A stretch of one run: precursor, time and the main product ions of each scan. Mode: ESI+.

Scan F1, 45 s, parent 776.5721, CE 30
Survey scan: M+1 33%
strong (>30%): 89.060 107.081 133.086 302.791 703.558 754.364
medium (5-30%): 138.984 242.173

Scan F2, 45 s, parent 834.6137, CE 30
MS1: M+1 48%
strong (>30%): 62.054 78.906 89.060 92.933 133.086 220.785 254.930 264.285 279.272 302.782 302.798 311.911 540.999 630.706 636.440 639.527

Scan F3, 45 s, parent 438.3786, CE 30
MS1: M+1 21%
strong (>30%): 62.896 133.086 201.208 270.215 307.145

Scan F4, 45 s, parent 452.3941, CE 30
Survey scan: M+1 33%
strong (>30%): 64.921 89.060 90.959 133.086 147.115 182.868 302.791 440.012

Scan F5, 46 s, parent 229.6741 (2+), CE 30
strong (>30%): 229.674
medium (5-30%): 50.184 50.901 53.445 57.234 59.332 61.988 65.775 69.103 97.605 155.757 188.305 200.221 201.441 214.627 248.702 249.309 279.263 444.837
weak (<5%): 54.166 80.875

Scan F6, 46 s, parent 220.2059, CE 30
strong (>30%): 220.206
medium (5-30%): 62.948 112.941 127.024 183.833

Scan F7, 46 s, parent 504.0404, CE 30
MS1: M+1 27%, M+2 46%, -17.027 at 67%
strong (>30%): 65.003 71.943 125.025 233.077 302.793 330.400 447.830 487.014

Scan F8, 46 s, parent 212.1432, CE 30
strong (>30%): 195.123 212.143
medium (5-30%): 65.894 69.003 89.060 98.880 133.086 192.830 202.228

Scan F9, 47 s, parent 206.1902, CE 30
strong (>30%): 206.190
medium (5-30%): 104.091 111.969 114.152 199.980

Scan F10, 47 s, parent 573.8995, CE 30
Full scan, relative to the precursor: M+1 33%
strong (>30%): 84.957 139.185 197.985 214.234 302.791 477.410 559.155
medium (5-30%): 52.040 59.985 74.016 98.081 118.066 171.147 184.206 271.979 417.153 564.667

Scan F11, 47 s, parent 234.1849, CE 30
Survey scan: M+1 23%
strong (>30%): 234.185
medium (5-30%): 73.029 136.968 181.996

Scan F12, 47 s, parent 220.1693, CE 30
strong (>30%): 220.169
medium (5-30%): 62.088 103.916 214.748 217.899

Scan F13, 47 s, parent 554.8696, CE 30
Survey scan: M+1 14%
strong (>30%): 117.056 268.217 271.733 302.784 313.296 318.053 426.122 426.797 502.222

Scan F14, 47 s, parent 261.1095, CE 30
strong (>30%): 261.111
medium (5-30%): 148.866 148.948 187.051

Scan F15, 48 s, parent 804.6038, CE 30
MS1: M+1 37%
strong (>30%): 89.060 214.263
medium (5-30%): 61.992 64.084 133.086 161.137 177.112 248.195 284.100 328.250 555.461

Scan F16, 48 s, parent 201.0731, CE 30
strong (>30%): 201.073
medium (5-30%): 55.956 77.061 149.826

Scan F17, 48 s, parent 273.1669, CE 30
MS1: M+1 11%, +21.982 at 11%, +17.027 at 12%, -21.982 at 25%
strong (>30%): 273.167
medium (5-30%): 66.889 97.121 243.794 264.027

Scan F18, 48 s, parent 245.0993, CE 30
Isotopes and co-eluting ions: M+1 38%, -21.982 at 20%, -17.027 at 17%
strong (>30%): 213.170 245.099
medium (5-30%): 92.028 201.232

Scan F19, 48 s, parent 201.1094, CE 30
strong (>30%): 201.109
medium (5-30%): 62.046 67.027 97.866

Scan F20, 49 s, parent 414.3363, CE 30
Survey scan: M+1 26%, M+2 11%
strong (>30%): 414.336
medium (5-30%): 103.916 158.973 169.929 288.977 304.051 317.232 335.200 394.323

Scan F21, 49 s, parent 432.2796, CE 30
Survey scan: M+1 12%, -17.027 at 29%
strong (>30%): 54.980 89.060 214.779 302.788 318.891
medium (5-30%): 60.079 104.001 250.250 424.898

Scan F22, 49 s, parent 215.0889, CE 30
strong (>30%): 215.089
medium (5-30%): 96.089 100.052 196.812 205.217 206.056

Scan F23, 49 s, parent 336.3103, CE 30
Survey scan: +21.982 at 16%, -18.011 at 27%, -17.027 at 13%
strong (>30%): 211.050 302.786
medium (5-30%): 62.065 88.992 100.076 179.804 211.032 211.038 244.081 251.251 260.729 298.325 302.804 332.202

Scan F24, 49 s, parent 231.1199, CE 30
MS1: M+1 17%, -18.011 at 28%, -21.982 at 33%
strong (>30%): 231.120
medium (5-30%): 59.053 107.971 118.129 136.977 140.170 142.937 171.063

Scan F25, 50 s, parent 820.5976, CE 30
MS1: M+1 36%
strong (>30%): 89.060 212.832 212.844 302.790
medium (5-30%): 66.088 71.010 231.188 319.151 553.205 662.146 672.493 775.157

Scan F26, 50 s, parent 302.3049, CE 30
strong (>30%): 302.305
medium (5-30%): 77.961 78.965 122.096 158.077 291.099

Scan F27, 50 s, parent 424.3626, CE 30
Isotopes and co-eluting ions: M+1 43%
strong (>30%): 134.984 188.192 213.958 213.971 302.787

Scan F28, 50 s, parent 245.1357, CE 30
strong (>30%): 245.136
medium (5-30%): 85.006 132.127 150.162 228.782

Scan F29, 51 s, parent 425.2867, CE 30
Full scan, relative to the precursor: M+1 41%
strong (>30%): 425.286
medium (5-30%): 54.972 102.025 157.848 165.211 221.280 250.721 265.263 302.784

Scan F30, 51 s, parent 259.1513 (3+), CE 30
strong (>30%): 105.111 212.105 212.118 259.151
medium (5-30%): 55.218 62.029 65.755 67.397 70.735 104.107 158.103 161.869 193.281 217.298 230.298 278.755 288.398 302.794 379.551 505.484 706.251

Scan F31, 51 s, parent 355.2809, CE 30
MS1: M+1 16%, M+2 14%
strong (>30%): 355.282
medium (5-30%): 95.105 97.994 119.132 136.062 257.037 262.303 262.966 330.981 347.415

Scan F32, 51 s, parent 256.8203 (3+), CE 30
strong (>30%): 80.948 212.884 212.897
medium (5-30%): 60.632 71.462 73.798 75.788 99.277 99.844 136.011 160.585 164.021 168.867 170.711 195.144 200.619 229.885 259.960 285.044 302.799 310.689 726.776

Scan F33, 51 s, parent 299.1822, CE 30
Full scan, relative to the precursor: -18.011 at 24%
strong (>30%): 299.182
medium (5-30%): 62.954 96.060 145.034 147.040 216.980

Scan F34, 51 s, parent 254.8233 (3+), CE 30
strong (>30%): 213.687
medium (5-30%): 57.168 59.857 60.630 62.000 62.911 64.060 64.176 67.496 75.842 78.904 86.979 88.511 93.767 138.920 147.443 153.091 210.627 223.003 249.578 326.197 555.553 616.593

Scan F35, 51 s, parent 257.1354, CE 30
strong (>30%): 257.135
medium (5-30%): 56.044 78.978 80.948

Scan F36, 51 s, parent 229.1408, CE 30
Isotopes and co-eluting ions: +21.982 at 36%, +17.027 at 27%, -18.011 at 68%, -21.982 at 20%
strong (>30%): 214.016 229.141
medium (5-30%): 95.024 127.131 128.832 198.077 214.004

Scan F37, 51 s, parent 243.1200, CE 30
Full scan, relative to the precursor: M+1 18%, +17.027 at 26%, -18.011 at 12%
strong (>30%): 243.120
medium (5-30%): 108.086 124.112 152.040

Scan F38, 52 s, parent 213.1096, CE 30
strong (>30%): 213.110
medium (5-30%): 62.055 73.029 89.060 103.985 141.066 168.097 196.125 207.070 211.256

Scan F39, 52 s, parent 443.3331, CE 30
strong (>30%): 210.979 443.335
medium (5-30%): 50.906 62.068 104.100 108.921 145.033 179.141 210.969 210.989 265.823 302.796 309.337 351.954 437.109

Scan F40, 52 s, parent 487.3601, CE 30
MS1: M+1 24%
strong (>30%): 210.802 302.787 487.361
medium (5-30%): 61.993 62.078 125.140 210.820 282.898 360.816 397.364

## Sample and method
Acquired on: Thermo Q Exactive HF-X Orbitrap
Run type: pooled QC
Method: data-dependent MS2, positive mode
This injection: chromatography: Reversed phase; Thermo Accucore C30 (150 x 2.1mm,2.6um); material: Hep3B Cells
Title: Hep3B PNPLA3 wild type and PNPLA3(I148M) lipidomics
